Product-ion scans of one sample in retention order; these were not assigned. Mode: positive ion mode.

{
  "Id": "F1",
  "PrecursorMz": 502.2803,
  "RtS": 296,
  "ms2": [[159.114,227],[173.133,212],[179.092,303],[196.111,1385],[197.118,10000],[198.122,1903],[210.126,740],[211.097,1173],[211.133,7749],[212.101,360],[212.138,1719],[487.258,514],[502.281,6709]]
}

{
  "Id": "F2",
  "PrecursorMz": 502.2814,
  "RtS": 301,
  "ms2": [[187.149,219],[196.110,673],[197.117,4441],[198.121,697],[210.128,454],[211.104,201],[211.134,10000],[212.138,2224],[487.255,309],[500.266,606],[502.279,1971]]
}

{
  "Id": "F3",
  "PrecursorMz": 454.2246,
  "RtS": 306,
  "ms2": [[159.065,234],[182.096,1135],[183.102,10000],[184.105,1614]]
}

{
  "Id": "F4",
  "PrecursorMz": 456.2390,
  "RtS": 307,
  "ms2": [[145.100,233],[149.133,220],[171.119,303],[173.131,209],[182.096,1389],[183.102,10000],[184.104,1547],[205.157,204]]
}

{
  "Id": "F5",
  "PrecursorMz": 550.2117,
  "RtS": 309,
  "ms2": [[173.129,285],[195.102,4128],[196.110,6147],[197.111,527],[213.113,295],[276.071,1504],[277.075,10000],[278.079,1195],[279.071,909],[280.076,261],[511.335,220]]
}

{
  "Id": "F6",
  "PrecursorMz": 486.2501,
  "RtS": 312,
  "ms2": [[183.101,292],[196.111,1136],[197.118,10000],[198.122,1416]]
}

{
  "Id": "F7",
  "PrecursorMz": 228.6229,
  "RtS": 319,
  "ms2": [[91.053,239],[103.058,244],[129.034,511],[134.058,241],[135.067,250],[146.061,637],[147.045,726],[156.085,421],[157.048,241],[162.055,364],[163.059,500],[165.070,936],[166.075,2479],[167.079,1066],[168.077,526],[174.056,692],[175.058,399],[180.082,336],[181.086,694],[182.096,2352],[183.103,10000],[184.106,2074],[185.111,206],[198.068,226],[199.074,1486],[200.081,297]]
}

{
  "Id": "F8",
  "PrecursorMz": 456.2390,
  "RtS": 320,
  "ms2": [[182.096,1234],[183.102,10000],[184.106,1315]]
}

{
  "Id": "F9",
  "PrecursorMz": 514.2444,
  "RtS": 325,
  "ms2": [[182.095,364],[183.103,3303],[184.088,562],[196.114,290],[197.118,3984],[198.123,749],[210.128,503],[211.134,4468],[212.137,804],[213.111,435],[224.106,1189],[225.112,10000],[225.149,380],[226.117,1284],[257.142,284],[465.242,224],[497.268,350],[498.278,271],[511.296,573]]
}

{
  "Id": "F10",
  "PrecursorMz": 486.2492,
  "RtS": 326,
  "ms2": [[146.060,791],[164.070,436],[185.120,294],[198.089,1008],[212.107,930],[213.113,10000],[214.116,1381],[256.133,220],[274.144,854]]
}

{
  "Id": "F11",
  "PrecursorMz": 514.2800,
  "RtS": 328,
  "ms2": [[109.106,479],[118.074,394],[125.072,433],[135.118,429],[137.063,397],[162.076,390],[183.104,673],[196.108,891],[197.118,4709],[199.095,436],[210.126,1159],[211.101,419],[211.133,10000],[212.138,812],[213.115,369],[222.163,408],[225.118,637],[226.118,494],[228.899,361],[335.181,415],[347.997,411],[433.228,390],[458.772,376],[495.304,866],[498.304,569],[511.306,555],[512.373,494],[514.280,1049]]
}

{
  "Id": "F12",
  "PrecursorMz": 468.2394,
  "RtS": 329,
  "ms2": [[109.065,206],[182.096,203],[183.102,619],[196.112,1124],[197.118,10000],[198.121,1434]]
}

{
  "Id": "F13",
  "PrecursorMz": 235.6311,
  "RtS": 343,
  "ms2": [[155.086,279],[162.054,236],[163.063,473],[166.074,656],[168.080,249],[169.088,324],[181.087,448],[182.095,1797],[183.103,10000],[184.107,1750],[196.110,367],[197.118,3376],[198.122,831]]
}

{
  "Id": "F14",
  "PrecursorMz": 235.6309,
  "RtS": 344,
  "ms2": [[117.058,221],[145.054,311],[146.060,496],[147.042,299],[155.084,217],[162.054,292],[163.060,272],[166.075,662],[169.090,269],[181.088,439],[182.096,1919],[183.102,10000],[184.106,1172],[185.110,358],[196.111,847],[197.118,2817],[198.122,770]]
}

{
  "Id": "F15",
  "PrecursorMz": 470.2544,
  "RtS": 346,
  "ms2": [[161.133,274],[173.132,453],[183.102,1003],[184.106,237],[196.111,1351],[197.118,10000],[198.121,1354],[470.256,385]]
}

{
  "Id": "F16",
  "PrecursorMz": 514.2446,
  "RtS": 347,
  "ms2": [[107.081,588],[146.059,2634],[159.067,1193],[164.071,2527],[165.075,707],[171.101,497],[183.108,730],[184.101,516],[185.137,552],[199.098,5303],[200.101,950],[210.133,776],[211.136,773],[225.113,4519],[226.116,681],[228.108,542],[240.099,786],[241.107,9048],[242.113,1611],[256.133,1647],[274.144,10000],[275.148,944],[276.159,500],[319.238,559],[447.241,1039],[500.334,1131],[512.345,759],[512.379,526]]
}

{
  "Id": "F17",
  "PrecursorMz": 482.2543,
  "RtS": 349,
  "ms2": [[109.064,382],[195.101,265],[196.111,1302],[197.118,9536],[198.122,1924],[199.124,211],[210.126,2036],[211.096,439],[211.134,10000],[212.136,1370],[276.172,489],[277.179,349],[304.173,231],[466.222,235],[467.230,635],[468.235,219],[482.255,6182]]
}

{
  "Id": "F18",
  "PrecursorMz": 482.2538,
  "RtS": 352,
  "ms2": [[104.064,390],[123.077,369],[135.116,390],[147.003,354],[149.139,416],[183.118,459],[196.109,1244],[197.117,10000],[198.123,1135],[199.143,365],[210.086,423],[210.136,362],[211.134,8101],[212.136,1081],[248.987,401],[258.895,445],[276.920,477],[283.144,372],[287.963,362],[288.158,387],[335.221,380],[358.167,430],[371.208,546],[389.217,463],[390.228,365],[467.231,434],[480.351,492],[482.252,4717]]
}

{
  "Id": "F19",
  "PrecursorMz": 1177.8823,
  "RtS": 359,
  "ms2": [[339.267,597],[340.270,250],[355.264,343],[357.278,10000],[358.282,2632],[359.285,376],[373.273,349],[375.289,1382],[376.292,294],[785.590,733],[786.597,374]]
}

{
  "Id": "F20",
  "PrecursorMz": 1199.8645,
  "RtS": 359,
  "ms2": [[413.266,8638],[414.270,2830],[415.282,10000],[416.285,2444],[417.291,282],[419.184,484],[433.294,2424],[434.296,774],[807.574,1178],[808.579,754],[809.585,236]]
}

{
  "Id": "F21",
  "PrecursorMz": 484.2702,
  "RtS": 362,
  "ms2": [[196.112,997],[197.118,10000],[198.121,1522],[210.127,754],[211.134,9897],[212.138,1823],[466.259,202],[469.246,638],[470.250,210],[484.270,8208]]
}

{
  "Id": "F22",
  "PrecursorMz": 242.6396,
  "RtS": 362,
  "ms2": [[147.043,291],[162.053,375],[163.060,395],[182.096,461],[183.103,334],[196.112,1068],[197.118,10000],[198.121,1602],[211.133,845],[212.140,251]]
}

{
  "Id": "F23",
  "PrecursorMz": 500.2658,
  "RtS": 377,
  "ms2": [[96.083,218],[119.098,227],[140.067,233],[146.061,937],[170.097,376],[175.046,238],[177.182,266],[178.003,231],[178.090,341],[185.119,630],[189.105,246],[197.098,231],[198.087,630],[212.106,879],[213.113,10000],[214.117,1730],[217.096,261],[249.034,313],[275.022,238],[288.162,1281],[312.054,216],[335.219,238],[374.099,242],[393.969,222],[436.353,296],[497.305,240],[498.377,231],[500.267,328]]
}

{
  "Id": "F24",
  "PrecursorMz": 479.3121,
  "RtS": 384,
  "ms2": [[104.109,87],[119.090,88],[123.120,80],[130.067,104],[140.068,171],[143.086,81],[147.073,116],[147.130,85],[149.094,164],[181.962,83],[184.075,117],[193.071,88],[195.105,136],[197.117,229],[208.110,87],[217.161,80],[229.112,101],[238.190,87],[322.825,105],[325.275,189],[327.234,83],[405.690,90],[413.353,85],[437.340,104],[441.328,80],[476.326,91],[477.355,84],[479.313,10000]]
}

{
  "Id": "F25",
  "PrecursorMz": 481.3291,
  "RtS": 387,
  "ms2": [[104.106,1797],[116.071,765],[124.999,644],[177.106,825],[183.001,644],[184.074,1985],[188.144,677],[197.119,3655],[199.147,691],[205.164,832],[230.037,731],[242.290,657],[260.051,651],[288.041,664],[295.104,765],[304.227,657],[311.056,778],[325.222,657],[330.221,651],[362.268,637],[419.180,852],[422.051,711],[437.896,657],[463.276,731],[478.329,1180],[479.316,1744],[479.367,778],[481.326,10000]]
}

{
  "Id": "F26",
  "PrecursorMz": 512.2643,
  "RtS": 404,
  "ms2": [[184.086,2417],[185.090,211],[197.115,317],[224.106,1055],[225.113,10000],[226.117,1224]]
}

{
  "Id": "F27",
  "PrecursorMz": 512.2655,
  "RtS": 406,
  "ms2": [[97.098,241],[177.126,212],[182.111,210],[183.122,206],[184.085,2825],[185.091,581],[190.091,204],[196.102,208],[197.114,301],[210.132,204],[211.097,367],[211.136,451],[212.145,206],[224.109,1523],[225.113,10000],[226.117,1379],[240.269,233],[245.188,202],[271.964,206],[273.033,227],[374.082,231],[380.376,214],[403.867,208],[452.352,249],[510.323,344],[510.363,219]]
}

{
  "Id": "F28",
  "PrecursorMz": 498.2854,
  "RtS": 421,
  "ms2": [[196.112,1018],[197.118,10000],[198.120,1857],[210.128,313],[211.133,3728],[212.138,854],[225.149,509],[498.287,1106]]
}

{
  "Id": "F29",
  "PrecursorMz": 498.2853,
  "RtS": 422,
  "ms2": [[196.112,627],[197.118,5044],[198.122,887],[210.128,637],[211.134,10000],[212.138,1774],[498.285,2637]]
}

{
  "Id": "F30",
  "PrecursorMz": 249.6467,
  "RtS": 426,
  "ms2": [[146.060,270],[177.080,425],[182.095,439],[183.102,242],[196.112,1573],[197.118,10000],[198.122,1471],[210.127,206],[211.134,972],[212.140,317]]
}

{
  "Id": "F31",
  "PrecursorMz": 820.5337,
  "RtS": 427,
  "ms2": [[211.134,989],[323.257,264],[498.287,292],[519.262,1138],[520.268,10000],[521.272,3240],[522.274,432]]
}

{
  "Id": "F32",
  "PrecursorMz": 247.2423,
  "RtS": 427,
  "ms2": [[91.057,298],[93.068,219],[146.058,468],[159.064,211],[177.075,402],[183.106,503],[196.113,1575],[197.118,10000],[198.120,562],[210.125,333],[211.135,1019],[212.140,225]]
}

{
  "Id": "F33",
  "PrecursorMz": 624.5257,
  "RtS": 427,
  "ms2": [[323.255,4260],[324.259,920],[393.969,334],[455.988,203],[475.995,264],[477.990,505],[540.006,1251],[558.020,454],[622.029,10000]]
}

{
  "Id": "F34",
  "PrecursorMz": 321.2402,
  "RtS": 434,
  "ms2": [[133.093,403],[149.095,493],[149.120,408],[151.045,498],[180.090,520],[183.080,461],[187.026,567],[187.066,477],[208.047,429],[213.083,408],[220.131,419],[222.020,429],[235.247,424],[237.134,551],[243.090,398],[244.118,429],[273.101,382],[275.111,392],[307.263,573],[318.180,392],[321.239,10000]]
}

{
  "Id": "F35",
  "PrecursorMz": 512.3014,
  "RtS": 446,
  "ms2": [[196.111,378],[197.118,3286],[198.121,420],[210.128,879],[211.134,10000],[212.137,1589],[239.163,413],[497.276,235],[512.301,2493]]
}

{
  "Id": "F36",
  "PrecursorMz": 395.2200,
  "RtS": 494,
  "ms2": [[116.981,1967],[130.999,1689],[143.000,1536],[148.962,3059],[149.013,1359],[156.979,2656],[158.993,2458],[163.025,1737],[167.034,1533],[170.995,3560],[173.010,2810],[174.990,10000],[176.986,2766],[177.005,4163],[181.052,2020],[185.010,3164],[187.007,1212],[187.023,1169],[189.005,9507],[191.002,2961],[191.018,2510],[195.069,1306],[199.025,2808],[203.021,2761],[205.020,1212],[313.168,1500],[327.160,2047],[367.199,1687]]
}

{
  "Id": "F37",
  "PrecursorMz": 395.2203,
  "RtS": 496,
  "ms2": [[116.981,1823],[145.013,1279],[148.959,2817],[150.960,1359],[156.979,1694],[158.997,2450],[164.984,1346],[167.041,2242],[170.996,5356],[171.028,1367],[173.009,3958],[174.989,10000],[176.987,2729],[177.008,2527],[181.053,1863],[185.012,2482],[189.006,8037],[191.002,1938],[191.019,3276],[199.026,2070],[201.017,1335],[203.022,3369],[205.015,1471],[209.083,1543],[213.043,1302],[313.167,1283],[367.197,2450],[369.193,1302]]
}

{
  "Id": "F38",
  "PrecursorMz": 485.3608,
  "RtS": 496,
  "ms2": [[99.082,608],[102.061,739],[118.077,489],[119.083,424],[139.020,1119],[175.096,446],[194.015,516],[197.118,2595],[203.193,559],[209.078,522],[233.091,418],[239.085,435],[240.947,451],[256.264,782],[319.116,489],[333.133,451],[341.732,489],[351.229,614],[367.196,456],[399.317,418],[441.228,489],[455.659,424],[457.371,429],[468.351,418],[482.299,440],[483.347,435],[485.359,10000]]
}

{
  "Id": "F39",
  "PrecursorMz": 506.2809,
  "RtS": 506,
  "ms2": [[139.124,603],[156.024,541],[166.984,627],[185.011,554],[195.103,1365],[196.112,1292],[197.118,2817],[198.056,664],[198.122,2190],[199.082,646],[203.022,720],[210.127,2810],[211.132,10000],[212.138,1544],[213.142,701],[221.088,535],[225.059,714],[256.047,634],[282.145,769],[295.141,701],[318.904,634],[325.812,554],[333.300,800],[390.329,554],[435.197,566],[460.985,566],[496.271,2140],[504.366,1033]]
}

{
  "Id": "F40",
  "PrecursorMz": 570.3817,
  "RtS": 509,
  "ms2": [[127.967,302],[147.982,294],[193.982,402],[195.982,391],[196.105,571],[197.119,3442],[198.122,1252],[210.126,822],[211.134,10000],[212.138,1802],[220.040,294],[260.994,467],[269.150,348],[306.990,298],[328.999,276],[331.962,427],[373.014,305],[374.030,284],[377.129,456],[407.831,381],[437.138,366],[468.116,291],[520.714,305],[555.355,284],[570.378,3518]]
}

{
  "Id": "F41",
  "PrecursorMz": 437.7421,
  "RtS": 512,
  "ms2": [[195.103,265],[198.125,217],[207.105,253],[210.128,800],[211.134,10000],[212.137,1466],[213.140,325],[234.092,373],[235.098,5659],[236.103,707],[237.112,235],[345.171,272],[380.146,315]]
}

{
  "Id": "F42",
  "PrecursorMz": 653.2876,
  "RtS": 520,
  "ms2": [[99.027,3169],[112.119,771],[123.026,707],[147.116,2605],[166.882,707],[170.000,728],[171.011,942],[177.091,685],[234.922,785],[239.046,714],[273.035,1078],[329.096,2213],[352.993,1863],[357.751,728],[409.061,5244],[445.188,764],[445.276,721],[454.344,699],[465.148,714],[485.098,1263],[541.158,6958],[542.155,3477],[543.142,1371],[567.068,714],[597.221,10000],[598.228,1813],[651.439,828],[653.278,4226]]
}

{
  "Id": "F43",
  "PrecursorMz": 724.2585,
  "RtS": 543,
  "ms2": [[101.071,402],[417.110,209],[627.174,222],[667.199,707],[669.199,339],[683.233,10000],[684.236,3193],[685.232,3694],[686.231,1028],[687.233,212]]
}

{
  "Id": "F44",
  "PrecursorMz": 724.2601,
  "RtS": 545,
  "ms2": [[627.176,411],[667.211,302],[683.232,10000],[684.237,3872],[685.231,3740],[686.234,836],[687.230,404]]
}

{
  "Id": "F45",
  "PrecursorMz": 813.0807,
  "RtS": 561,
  "ms2": [[117.092,3474],[137.096,1896],[157.120,1930],[175.134,4060],[184.063,1729],[197.114,2164],[211.131,2483],[215.146,1711],[217.105,1661],[233.169,1677],[284.809,1761],[285.813,2266],[360.263,1560],[389.251,6040],[390.249,2483],[407.301,2400],[447.293,4429],[505.345,5469],[506.336,2617],[562.363,2047],[563.377,5923],[564.383,2600],[565.384,2634],[621.420,10000],[622.432,2634],[679.459,5820],[735.458,1980],[810.533,1627]]
}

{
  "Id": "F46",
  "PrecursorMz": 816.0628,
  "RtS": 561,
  "ms2": [[184.074,1259],[197.115,429],[222.073,480],[274.155,468],[277.971,485],[284.814,518],[302.201,455],[313.201,446],[331.223,765],[372.257,510],[389.255,1334],[410.105,391],[447.297,888],[448.292,884],[531.725,433],[533.758,395],[563.381,1334],[564.376,603],[564.423,408],[621.421,952],[622.429,778],[679.475,506],[680.458,548],[720.493,480],[737.484,616],[738.528,442],[814.542,1331],[816.055,10000]]
}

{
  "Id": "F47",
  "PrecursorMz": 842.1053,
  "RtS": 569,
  "ms2": [[115.080,2119],[117.091,3459],[118.091,1666],[157.121,2500],[175.134,10000],[186.122,2062],[197.113,1864],[233.178,3376],[271.124,1483],[291.211,1836],[300.791,1497],[331.216,2810],[349.259,2231],[389.251,5933],[447.291,9673],[505.336,5156],[506.346,2556],[545.379,1567],[561.368,1765],[563.387,4604],[621.421,9956],[622.427,4421],[679.465,8447],[680.467,3828],[735.481,2457],[737.501,8149],[738.513,1808],[795.551,5327]]
}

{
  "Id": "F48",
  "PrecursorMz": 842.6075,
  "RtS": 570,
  "ms2": [[87.038,1643],[157.120,1862],[159.138,1708],[175.131,4480],[186.120,1631],[215.146,2015],[233.181,2695],[331.211,1951],[352.973,1578],[372.251,1643],[389.254,3069],[390.258,2542],[445.286,2169],[447.292,3030],[448.291,2644],[487.325,1797],[503.325,3018],[505.337,10000],[506.339,2656],[543.666,1553],[563.372,4685],[564.395,2374],[621.423,3313],[679.464,7793],[680.469,2067],[737.504,4417],[738.504,1913],[795.552,3555]]
}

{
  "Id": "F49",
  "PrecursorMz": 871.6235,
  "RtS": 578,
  "ms2": [[117.091,10000],[137.114,1666],[157.122,3403],[175.135,5303],[215.164,2109],[233.176,5562],[273.205,1678],[291.235,2017],[292.225,2028],[331.204,2401],[332.209,1748],[389.254,5547],[447.298,5352],[503.321,2576],[505.334,7329],[506.340,4919],[546.638,1678],[563.372,4441],[564.380,2832],[621.430,5396],[679.460,7217],[680.464,2075],[737.504,6758],[738.513,2529],[795.540,3870],[796.560,1830],[853.589,3462],[854.610,2028]]
}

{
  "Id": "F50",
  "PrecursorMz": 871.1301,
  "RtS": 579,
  "ms2": [[99.082,2097],[115.077,2585],[117.090,6348],[118.093,2573],[159.144,2876],[175.134,8022],[233.175,7388],[234.180,2705],[291.212,2269],[313.206,3706],[331.212,4116],[389.256,5264],[445.287,2137],[447.293,8062],[448.297,5210],[505.336,6689],[506.341,4961],[563.376,10000],[621.414,6333],[622.436,2942],[679.463,9116],[680.464,4473],[737.505,6265],[738.512,4089],[795.544,7402],[796.545,2625],[853.583,2308],[854.594,3113]]
}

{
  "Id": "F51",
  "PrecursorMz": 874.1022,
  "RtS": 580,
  "ms2": [[197.112,637],[211.139,563],[215.146,462],[255.165,523],[265.092,580],[314.197,497],[371.244,467],[389.253,1431],[447.290,2033],[505.338,1818],[563.374,1910],[565.391,650],[619.415,929],[621.421,1744],[622.423,1504],[679.460,1404],[680.460,820],[719.501,471],[737.502,1601],[738.536,515],[795.548,1757],[796.533,654],[835.884,506],[852.566,480],[853.580,633],[854.594,515],[863.600,471],[874.102,10000]]
}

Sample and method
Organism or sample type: Mus musculus
Mass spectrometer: impact
Study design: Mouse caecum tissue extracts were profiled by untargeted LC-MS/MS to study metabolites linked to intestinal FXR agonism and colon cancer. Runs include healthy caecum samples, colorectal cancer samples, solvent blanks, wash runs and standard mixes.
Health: healthy
Method: C18 RP-UHPLC, Bruker Maxis Impact, positive ESI
Material: caecum tissue
Extract: methanol-water (1:1)
Data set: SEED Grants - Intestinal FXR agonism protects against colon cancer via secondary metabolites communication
